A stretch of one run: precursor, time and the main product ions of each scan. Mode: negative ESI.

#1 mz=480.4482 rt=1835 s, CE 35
330.9818 383; 382.1641 344; 422.3354 384; 433.6864 667; 436.0431 441
440.1728 286; 451.2194 246; 456.9011 999; 461.5596 843; 470.7299 394
473.3166 575

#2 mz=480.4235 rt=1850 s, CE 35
332.2242 179; 364.2969 279; 381.9682 424; 392.7177 548; 402.7970 486
407.0683 246; 411.6995 342; 420.9573 217; 433.9968 999; 434.9585 341
436.0639 346; 464.8223 807

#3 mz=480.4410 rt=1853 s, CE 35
265.1281 133; 290.8702 243; 304.7952 134; 395.9619 180; 412.1674 143
418.9752 330; 424.0564 107; 433.8181 531; 435.9797 999; 451.3072 88
458.5396 198; 462.2645 402; 462.9740 368

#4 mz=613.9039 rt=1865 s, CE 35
315.8573 62; 522.1204 422; 526.8576 160; 550.3654 95; 562.3601 119
567.3988 245; 569.3531 282; 574.6797 177; 583.3666 397; 595.5152 999
604.3620 373

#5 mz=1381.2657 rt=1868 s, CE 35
1336.7653 999

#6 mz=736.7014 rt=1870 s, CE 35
576.8620 89; 668.0291 63; 673.4996 139; 699.5712 106; 703.9893 999

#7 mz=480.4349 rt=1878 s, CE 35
246.1724 326; 366.1543 189; 409.1596 557; 432.3151 239; 436.2770 112
444.0231 173; 449.8531 185; 461.9161 999; 462.5644 261; 471.3836 476

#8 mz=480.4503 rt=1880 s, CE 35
291.0285 255; 392.7263 188; 399.7817 256; 434.0007 379; 435.1479 274
436.3959 601; 452.4719 97; 461.7995 999; 462.8581 165

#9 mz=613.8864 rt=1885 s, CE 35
191.0789 168; 426.9266 230; 518.1106 317; 526.0480 999; 539.7574 353
550.6799 131; 555.6360 204; 560.4893 243; 567.6749 440; 569.7939 242
571.8618 143; 577.8947 156; 590.2203 118; 594.1179 290; 595.2930 491
596.1595 723; 604.3470 330

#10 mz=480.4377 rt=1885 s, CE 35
387.2226 178; 391.0682 105; 412.0219 90; 422.9549 187; 434.1353 387
437.1342 69; 462.1474 999; 462.7632 122; 464.9522 363; 471.8785 320

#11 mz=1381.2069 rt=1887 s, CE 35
1300.3885 312; 1360.1226 999

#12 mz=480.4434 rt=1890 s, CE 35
279.9101 106; 281.1586 186; 348.7984 61; 395.7682 150; 412.9757 158
416.9242 106; 433.6757 247; 461.9831 999; 463.0087 478; 471.3490 112

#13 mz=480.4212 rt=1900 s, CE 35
218.9155 232; 286.1069 156; 349.3076 175; 390.3033 422; 394.3664 342
413.1349 360; 432.9956 194; 434.3305 584; 461.0769 999; 461.9267 941

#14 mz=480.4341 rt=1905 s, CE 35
392.9552 240; 416.8175 169; 434.1397 379; 436.0314 151; 439.0667 464
461.8921 924; 462.6744 454; 465.7831 133; 470.9604 999

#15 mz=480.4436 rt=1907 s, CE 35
326.1693 448; 366.0797 755; 378.6656 292; 391.1085 299; 394.8088 180
436.1198 379; 437.3266 999; 450.7667 343; 451.7270 140; 452.8436 301
456.9588 143; 461.4502 759; 462.1510 372; 462.8979 166

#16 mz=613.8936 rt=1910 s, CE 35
525.8541 91; 551.0450 264; 554.4285 162; 561.2975 304; 565.4017 59
567.6806 477; 578.0196 83; 585.4373 91; 596.1218 700; 604.4319 999
605.7823 486

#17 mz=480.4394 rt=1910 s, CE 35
394.9792 221; 428.3566 999; 434.0363 189; 436.9063 154; 457.0760 462
461.2261 236

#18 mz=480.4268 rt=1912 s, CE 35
332.3189 409; 378.8511 446; 387.8698 297; 396.2395 574; 409.1053 180
417.0341 112; 433.8153 999; 450.8753 259; 462.0168 152; 465.6768 139

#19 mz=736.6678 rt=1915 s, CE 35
575.3425 549; 612.0470 661; 676.3397 625; 692.0754 409; 692.7846 617
716.7820 472; 718.7948 999; 719.4861 478

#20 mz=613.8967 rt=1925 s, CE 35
532.5873 595; 565.9459 162; 567.8674 607; 583.3394 666; 591.4028 754
596.1285 999; 603.7661 558; 606.6492 455

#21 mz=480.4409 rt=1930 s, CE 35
169.2114 193; 333.9904 337; 405.8846 136; 411.7345 411; 433.8897 999
434.9061 196; 436.7714 402; 439.0297 363; 451.8120 173; 452.6742 172
456.8590 195; 461.6803 398; 462.9200 315

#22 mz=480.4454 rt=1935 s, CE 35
334.2365 422; 361.9779 224; 396.0511 305; 404.2065 399; 405.9425 249
412.8778 440; 419.0704 228; 422.0718 282; 431.9720 987; 433.9257 506
436.6945 264; 449.7828 561; 450.4084 999; 451.5112 649; 456.8255 225
463.0663 447; 465.0925 278

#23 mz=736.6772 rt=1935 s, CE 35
630.3421 316; 651.2027 365; 687.6321 999; 690.4472 618; 692.9887 368
706.7993 723; 727.5694 447

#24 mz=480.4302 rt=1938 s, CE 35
278.1198 303; 335.0602 136; 396.9926 427; 411.7307 90; 417.1551 304
421.2646 158; 434.8119 90; 435.8628 107; 471.0408 999

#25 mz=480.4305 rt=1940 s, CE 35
401.0412 153; 433.8791 999; 435.1239 207; 437.2235 676; 457.9663 671
461.4753 457; 462.1975 519; 471.0119 340

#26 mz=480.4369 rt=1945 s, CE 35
382.3871 554; 408.6936 80; 423.0496 211; 425.9558 52; 433.7588 115
434.7802 600; 435.8950 263; 436.8248 930; 443.0279 67; 444.2761 74
457.9358 857; 461.9384 999; 462.7240 87; 465.8090 137; 471.4444 134

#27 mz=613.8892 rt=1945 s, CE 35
563.6994 392; 565.1768 229; 567.6523 556; 569.1814 282; 575.5074 284
591.3010 999; 596.7911 104; 604.4263 145

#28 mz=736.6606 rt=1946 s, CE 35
589.6010 202; 665.5209 203; 670.5902 911; 671.2563 233; 685.9872 186
689.6160 170; 690.6135 939; 727.1409 679; 728.6840 999

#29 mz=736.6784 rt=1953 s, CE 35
405.8019 357; 659.7523 999; 668.7729 339; 689.8696 245; 718.3132 780
720.1218 638; 722.6672 521

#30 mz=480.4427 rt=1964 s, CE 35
333.3112 200; 397.0862 163; 412.2154 184; 434.0377 616; 435.9946 140
448.7552 196; 451.9737 327; 452.8819 773; 462.0408 151; 463.1081 999
470.9190 284

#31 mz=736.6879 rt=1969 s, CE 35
692.2311 544; 718.7968 999

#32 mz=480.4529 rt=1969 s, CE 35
390.8743 110; 391.9408 97; 403.7624 351; 407.9434 71; 412.9170 124
433.8189 292; 434.7038 103; 435.8177 105; 437.2953 528; 437.9044 146
444.1115 350; 457.3137 223; 458.2841 130; 462.0036 999; 463.0387 337
471.3872 350

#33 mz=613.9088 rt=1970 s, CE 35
465.9669 283; 490.2290 832; 516.2770 233; 522.0234 423; 525.6432 225
530.3240 297; 534.1844 146; 536.4325 133; 569.5899 535; 572.4172 999
590.8722 333; 593.1033 548; 595.5647 391; 596.2345 211; 596.9089 174
605.2279 453

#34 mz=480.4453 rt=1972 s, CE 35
224.1443 761; 244.0771 420; 348.8863 352; 378.8517 999; 389.7614 437
391.4590 465; 406.8788 449; 423.7827 337; 435.7732 488; 436.7918 880
440.5054 696; 444.9768 179; 452.4126 304; 457.1258 581; 461.2896 418
462.3747 741

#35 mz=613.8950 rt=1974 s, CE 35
228.2106 119; 354.8114 140; 488.3234 69; 522.1065 208; 545.9067 163
546.6752 132; 558.9178 94; 567.3987 999; 568.1174 168; 581.9337 694
594.5981 125; 595.9887 112; 596.6141 138

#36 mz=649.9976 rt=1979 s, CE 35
560.4974 323; 561.9706 130; 563.3773 854; 576.8156 190; 581.6489 320
603.7814 453; 609.0749 233; 613.8804 97; 617.5624 457; 626.1487 999
628.2957 392; 631.7441 135; 632.4139 235; 634.9028 108; 635.8901 312

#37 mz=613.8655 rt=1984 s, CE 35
310.0426 170; 558.3668 333; 569.1472 308; 583.4037 369; 590.3238 999
595.7910 959

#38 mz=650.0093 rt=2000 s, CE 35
560.0871 194; 565.0919 166; 570.3294 185; 581.7422 143; 582.8021 128
585.6824 100; 587.4573 90; 603.9890 999; 614.4593 536; 621.7656 166
631.6341 844; 640.1385 317; 640.7756 269

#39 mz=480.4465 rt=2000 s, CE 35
173.1733 329; 279.0795 174; 293.1469 376; 333.7070 360; 360.2759 249
379.9703 259; 384.0639 358; 389.8873 121; 400.6818 174; 406.0426 419
433.8283 134; 450.0404 325; 461.9059 999; 462.8511 390; 470.7270 507
471.6992 924

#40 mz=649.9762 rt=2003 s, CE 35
578.0627 270; 582.9654 170; 589.4883 810; 603.5528 248; 614.1479 336
622.7333 193; 627.4541 228; 639.3143 999; 640.7293 351

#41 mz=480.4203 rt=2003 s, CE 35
376.8851 196; 380.0278 86; 413.3401 187; 419.0320 206; 433.9128 992
436.1941 535; 437.1961 539; 461.8628 86; 463.1924 116; 470.6801 999

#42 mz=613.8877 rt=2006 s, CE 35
424.0256 217; 482.0594 452; 567.8174 639; 575.0993 981; 575.8530 192
580.7994 124; 583.5790 171; 586.9356 926; 590.3128 999; 595.7086 332

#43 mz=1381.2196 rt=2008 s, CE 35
1361.7117 999

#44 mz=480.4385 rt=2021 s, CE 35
195.0629 157; 296.1585 141; 377.2374 116; 384.9055 181; 411.8740 252
418.7076 72; 420.1189 125; 433.8063 999; 435.1259 324; 436.1245 125
441.2676 104; 444.0136 93; 456.9820 243; 461.8753 281; 462.8661 727
471.1971 475

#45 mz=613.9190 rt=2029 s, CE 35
173.1696 692; 498.2819 289; 511.1642 290; 545.5914 185; 566.3502 168
567.8510 613; 581.6981 716; 586.2625 221; 590.0099 940; 595.5499 999
596.4234 203; 598.7798 664; 604.8568 603

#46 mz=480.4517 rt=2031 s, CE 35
196.8077 190; 350.0712 226; 371.7287 177; 379.3039 230; 382.3385 152
388.2492 438; 395.9811 209; 433.8278 739; 436.0091 999; 437.1089 203
444.0618 178; 460.6659 641; 461.8866 721; 463.2614 489; 464.8932 261
472.4572 541

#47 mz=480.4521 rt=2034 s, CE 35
191.0805 310; 276.2006 675; 332.7072 309; 392.9441 188; 405.7901 651
408.1831 408; 413.8155 481; 418.4052 872; 425.0472 163; 428.4327 359
430.7679 999; 433.1788 948; 434.1493 614; 434.7808 288; 435.9234 934
458.1754 237; 461.9964 569

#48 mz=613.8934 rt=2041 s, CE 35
378.9376 104; 522.8256 113; 525.7411 94; 541.5991 210; 560.5023 65
567.4214 351; 568.1749 460; 570.0341 234; 595.8698 836; 604.3858 999

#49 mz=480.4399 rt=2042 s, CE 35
224.1313 771; 349.1918 449; 375.9572 189; 417.8343 233; 433.8689 797
435.0370 744; 451.8875 691; 457.2976 362; 459.0965 734; 461.9052 999
462.9184 401

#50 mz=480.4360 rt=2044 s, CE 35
238.9292 149; 368.9375 148; 387.1318 204; 390.8135 92; 412.7141 82
414.0826 296; 418.9313 129; 421.7929 232; 424.1358 82; 433.7957 270
438.2202 373; 442.8447 176; 452.1111 999; 453.0920 139; 457.8976 242
461.0564 232; 461.8784 751; 471.5461 419

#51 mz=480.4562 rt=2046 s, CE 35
330.9005 202; 393.1543 377; 395.9492 136; 411.7537 333; 416.1928 125
419.2281 234; 433.9500 674; 435.0173 320; 436.1028 171; 436.9594 330
445.2984 240; 451.7008 136; 457.2563 360; 461.4193 182; 462.0590 999
467.7255 148; 471.5207 101

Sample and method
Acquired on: LTQ-FT (Thermo Fisher Scientific)
Sample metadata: a blank or control run
Data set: LC-MS analysis of parsley
